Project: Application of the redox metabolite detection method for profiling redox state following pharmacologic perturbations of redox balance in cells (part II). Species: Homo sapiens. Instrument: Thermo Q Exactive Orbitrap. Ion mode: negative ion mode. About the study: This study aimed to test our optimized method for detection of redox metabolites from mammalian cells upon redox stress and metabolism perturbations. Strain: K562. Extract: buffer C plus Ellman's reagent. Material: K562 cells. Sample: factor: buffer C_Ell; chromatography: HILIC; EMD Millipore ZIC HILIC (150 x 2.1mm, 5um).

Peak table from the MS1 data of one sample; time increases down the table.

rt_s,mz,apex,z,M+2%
512,174.041,7.2e5,-,-
512,105.019,5.6e5,-,-
512,246.057,5.1e5,1,-
512,170.833,4.0e5,-,-
512,72.943,3.4e5,-,-
512,228.982,2.4e5,-,-
512,168.837,2.2e5,-,-
512,70.946,2.2e5,-,-
512,239.078,2.2e5,-,-
512,233.044,1.7e5,-,-
512,225.995,1.3e5,-,-
512,383.986,1.2e5,-,-
512,235.041,1.2e5,-,-
512,242.007,1.1e5,-,-
512,253.218,1.1e5,-,-
512,440.153,1.1e5,-,-
512,242.103,1.0e5,-,-
512,390.915,9.9e4,-,-
512,293.011,9.3e4,-,-
512,283.030,8.9e4,-,-
514,227.008,7.4e5,-,-
514,306.986,6.0e5,1,14
514,286.003,4.0e5,-,-
514,257.982,1.5e5,-,-
514,162.041,1.5e5,-,-
514,328.169,1.3e5,-,-
514,259.985,1.0e5,-,-
514,575.097,1.0e5,-,-
514,447.078,1.0e5,-,-
514,277.944,9.7e4,-,-
514,380.987,8.5e4,-,-
514,368.056,6.3e4,-,-
514,371.067,6.3e4,-,-
515,347.076,9.0e4,-,-
515,427.127,7.7e4,-,-
516,439.149,4.7e5,-,-
516,397.080,3.1e5,-,-
516,261.062,1.5e5,-,-
516,256.050,1.2e5,-,-
516,227.951,1.1e5,-,-
516,226.906,1.1e5,-,-
516,395.084,1.0e5,-,-
516,447.139,1.0e5,-,-
516,354.074,9.5e4,-,-
516,276.057,9.4e4,-,-
516,297.154,9.4e4,-,-
516,534.219,9.3e4,3,-
516,413.040,8.8e4,-,-
516,409.987,7.7e4,-,-
516,383.066,7.1e4,-,-
516,265.148,6.8e4,-,-
516,411.013,6.7e4,-,-
517,352.029,2.4e5,-,-
517,574.095,1.6e5,-,-
517,310.078,8.2e4,-,-
518,74.025,4.1e5,-,-
518,298.115,3.7e5,1,-
518,350.032,3.5e5,-,-
518,199.805,2.9e5,-,-
518,607.135,2.4e5,-,-
518,103.999,1.4e5,-,-
518,481.101,9.9e4,-,-
518,380.048,9.9e4,-,-
518,364.119,8.8e4,-,-
518,300.039,8.1e4,-,-
518,248.078,7.8e4,-,-
518,428.216,7.8e4,-,-
518,596.077,7.8e4,-,-
518,483.098,7.3e4,-,-
519,549.176,4.5e5,1,37
520,355.052,3.0e5,-,-
520,331.555,1.7e5,-,-
520,806.283,1.5e5,-,-
520,323.063,1.4e5,-,-
520,565.203,1.2e5,-,-
520,123.999,1.0e5,-,-
520,280.104,8.8e4,-,-
520,230.067,7.7e4,-,-
520,609.132,7.3e4,-,-
520,245.959,7.2e4,-,-
520,205.160,7.1e4,-,-
520,374.123,6.6e4,-,-
520,381.074,6.2e4,-,-
522,305.052,2.8e5,1,-
523,436.160,8.6e5,1,-
523,91.022,8.4e5,-,-
523,226.049,6.3e5,1,-
523,664.120,5.9e5,1,8
523,428.110,4.3e5,-,-
523,334.126,3.7e5,1,-
523,328.079,3.5e5,-,-
523,228.064,3.3e5,-,-
523,152.996,2.7e5,-,-
523,78.959,2.5e5,-,-
523,588.176,2.4e5,-,-
523,448.123,2.3e5,-,-
523,194.049,2.2e5,-,-
523,181.027,2.0e5,-,-
523,230.020,1.8e5,-,-
523,346.090,1.7e5,-,-
